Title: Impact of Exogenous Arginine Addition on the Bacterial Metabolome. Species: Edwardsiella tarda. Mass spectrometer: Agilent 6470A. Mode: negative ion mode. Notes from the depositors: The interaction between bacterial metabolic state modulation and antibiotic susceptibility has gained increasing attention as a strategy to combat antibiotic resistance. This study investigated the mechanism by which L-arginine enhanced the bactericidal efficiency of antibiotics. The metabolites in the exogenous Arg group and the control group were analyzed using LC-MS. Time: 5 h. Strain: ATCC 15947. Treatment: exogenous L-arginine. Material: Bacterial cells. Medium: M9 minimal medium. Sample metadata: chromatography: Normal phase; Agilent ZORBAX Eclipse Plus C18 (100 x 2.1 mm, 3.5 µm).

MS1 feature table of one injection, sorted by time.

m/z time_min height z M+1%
448.410 8.72 1.6e6 - -
454.149 8.72 1.4e6 - -
134.893 8.72 7.8e5 - -
113.067 8.72 7.0e5 - -
115.942 8.72 6.3e5 - -
515.289 8.72 5.8e5 - -
241.216 8.72 5.7e5 - -
389.208 8.72 4.9e5 - -
250.152 8.72 4.2e5 - -
1464.757 8.72 4.1e5 - -
450.889 8.73 1.8e6 - -
100.171 8.73 1.7e6 - -
112.819 8.73 1.7e6 - -
992.506 8.73 1.2e6 1 27
1374.783 8.73 1.2e6 1 86
447.434 8.73 1.2e6 - -
524.298 8.73 1.1e6 - -
453.118 8.73 1.1e6 - -
449.629 8.73 1.1e6 - -
604.197 8.73 9.9e5 1 43
1396.767 8.73 8.7e5 1 59
224.805 8.73 8.3e5 - -
100.283 8.73 7.5e5 - -
548.194 8.73 6.8e5 - -
225.383 8.73 5.3e5 - -
858.189 8.73 5.2e5 - -
129.565 8.73 3.8e5 - -
478.256 8.74 9.7e5 - -
118.925 8.74 9.5e5 - -
656.229 8.74 4.7e5 - -
1127.477 8.74 4.3e5 - -
355.019 8.74 4.1e5 - -
249.148 8.75 2.0e6 - -
564.258 8.75 1.1e6 - -
510.216 8.75 9.7e5 - -
494.289 8.75 8.6e5 - -
648.208 8.75 7.7e5 - -
130.928 8.75 7.4e5 - -
518.027 8.75 5.0e5 - -
602.201 8.75 5.0e5 - -
596.283 8.76 6.3e5 - -
529.281 8.77 4.6e5 - -
492.233 8.78 6.3e5 1 28
622.299 8.78 4.9e5 - -
269.212 8.78 3.9e5 - -
118.930 8.78 3.9e5 - -
569.335 8.79 1.5e6 1 28
479.241 8.79 5.6e5 - -
374.906 8.80 4.0e5 - -
453.926 8.80 3.9e5 - -
353.200 8.81 3.6e6 1 16
113.810 8.81 1.0e6 - -
481.461 8.81 9.4e5 - -
113.007 8.81 5.5e5 - -
481.320 8.81 5.4e5 - -
456.260 8.81 3.8e5 - -
519.296 8.82 1.5e6 1 53
538.277 8.82 1.1e6 1 33
591.215 8.82 7.2e5 1 37
476.277 8.83 8.8e5 1 28
120.314 8.84 3.6e6 - -
617.232 8.84 2.1e6 1 29
536.262 8.84 1.4e6 1 31
685.219 8.84 1.0e6 1 28
585.330 8.84 9.8e5 1 34
120.565 8.84 7.8e5 - -
112.988 8.84 7.3e5 - -
482.293 8.84 6.6e5 - -
461.274 8.84 4.6e5 - -
450.280 8.85 8.8e5 - -
294.953 8.85 8.0e5 - -
249.153 8.85 6.4e5 - -
421.225 8.85 6.3e5 1 40
120.316 8.86 2.9e6 - -
144.922 8.87 2.9e6 - -
481.054 8.87 1.1e6 - -
522.283 8.87 8.1e5 1 25
535.278 8.88 2.8e6 1 23
582.879 8.88 6.2e5 - -
226.965 8.89 1.8e6 1 14
694.319 8.89 9.6e5 1 29
558.281 8.89 7.9e5 1 31
568.288 8.89 6.1e5 - -
564.294 8.89 5.8e5 - -
449.191 8.89 4.8e5 - -
238.931 8.89 4.4e5 - -
160.975 8.91 1.3e6 - -
157.010 8.91 4.8e5 - -
452.241 8.92 1.5e6 1 24
362.941 8.92 5.4e5 - -
317.951 8.92 5.1e5 - -
158.977 8.92 2.2e6 - -
395.068 8.92 1.8e6 1 21
561.294 8.92 1.6e6 1 25
506.249 8.92 9.1e5 1 22
580.326 8.92 4.9e5 - -
509.252 8.92 4.8e5 - -
190.927 8.93 1.6e6 - -
596.320 8.93 1.2e6 1 32
173.925 8.93 1.0e6 - -
132.866 8.93 6.7e5 - -
394.891 8.93 5.8e5 - -
326.903 8.93 5.3e5 - -
495.144 8.93 4.7e5 - -
223.027 8.93 4.5e5 - -
594.304 8.93 4.5e5 1 44
134.864 8.93 4.2e5 - -
192.928 8.93 4.0e5 - -
580.289 8.94 3.3e6 1 30
552.293 8.94 2.1e6 - -
633.200 8.94 1.5e6 1 30
478.257 8.94 1.4e6 1 38
475.207 8.94 1.4e6 1 18
453.179 8.94 5.8e5 - -
791.449 8.94 5.8e5 1 40
112.989 8.94 5.2e5 - -
480.196 8.94 4.8e5 - -
813.432 8.94 4.1e5 - -
152.995 8.95 2.3e6 - -
129.974 8.95 2.1e6 - -
185.021 8.95 1.3e6 - -
667.171 8.95 8.8e5 - -
397.581 8.95 6.7e5 - -
392.879 8.95 6.5e5 - -
593.165 8.95 6.4e5 - -
167.010 8.95 4.8e5 - -
577.188 8.95 4.0e5 - -
599.183 8.96 2.5e6 1 25
525.177 8.96 4.6e5 - -
521.297 8.97 7.6e5 1 30
536.299 8.98 2.0e6 1 33
130.917 8.98 4.2e5 - -
614.330 8.99 1.1e6 1 34
392.883 8.99 6.2e5 - -
112.963 8.99 5.5e5 - -
565.290 8.99 4.4e5 - -
385.939 8.99 4.2e5 - -
505.280 9.00 8.3e5 2 47
513.291 9.01 8.7e5 - -
882.488 9.01 6.0e5 - -
276.991 9.01 4.5e5 - -
325.184 9.01 4.1e5 - -
605.284 9.02 2.3e6 - -
601.255 9.02 2.2e6 - -
441.252 9.02 1.4e6 - -
534.270 9.03 3.6e6 - -
476.277 9.03 1.5e6 - -
118.925 9.03 1.0e6 - -
1087.524 9.03 7.6e5 - -
662.224 9.03 6.8e5 - -
224.812 9.03 5.6e5 - -
116.903 9.03 4.6e5 - -
130.972 9.03 4.5e5 - -
462.297 9.04 1.5e6 - -
130.915 9.04 6.2e5 - -
618.210 9.05 1.0e6 - -
547.287 9.05 9.8e5 - -
804.216 9.05 6.7e5 - -
116.573 9.05 4.1e5 - -
668.240 9.05 3.5e6 1 32
860.506 9.05 3.3e6 1 44
214.048 9.05 3.2e6 - -
116.323 9.05 2.7e6 - -
549.255 9.05 2.2e6 - -
103.286 9.05 2.0e6 - -
522.234 9.05 1.9e6 - -
1019.536 9.05 1.8e6 1 55
590.274 9.05 1.6e6 - -
529.303 9.05 1.1e6 - -
562.207 9.05 1.1e6 - -
594.236 9.05 1.0e6 - -
116.571 9.05 1.0e6 - -
464.931 9.05 9.5e5 - -
103.397 9.05 9.5e5 - -
224.805 9.05 9.1e5 - -
134.893 9.05 7.6e5 - -
606.286 9.05 7.6e5 - -
524.235 9.05 7.2e5 - -
645.449 9.05 6.4e5 - -
232.391 9.05 5.5e5 - -
1438.808 9.05 5.5e5 - -
455.012 9.05 5.2e5 - -
131.914 9.05 4.7e5 - -
465.330 9.06 2.5e6 - -
485.277 9.06 1.2e6 - -
1416.833 9.06 1.2e6 1 62
466.467 9.06 8.1e5 - -
872.506 9.06 6.5e5 - -
576.258 9.06 5.3e5 - -
116.950 9.06 4.8e5 - -
461.316 9.07 1.8e6 - -
196.037 9.07 1.1e6 - -
943.581 9.07 9.8e5 - -
140.010 9.07 6.5e5 - -
577.326 9.08 2.2e6 - -
538.316 9.08 1.6e6 - -
736.227 9.08 1.4e6 1 40
622.301 9.08 8.9e5 - -
130.970 9.08 7.5e5 - -
129.054 9.08 4.0e5 - -
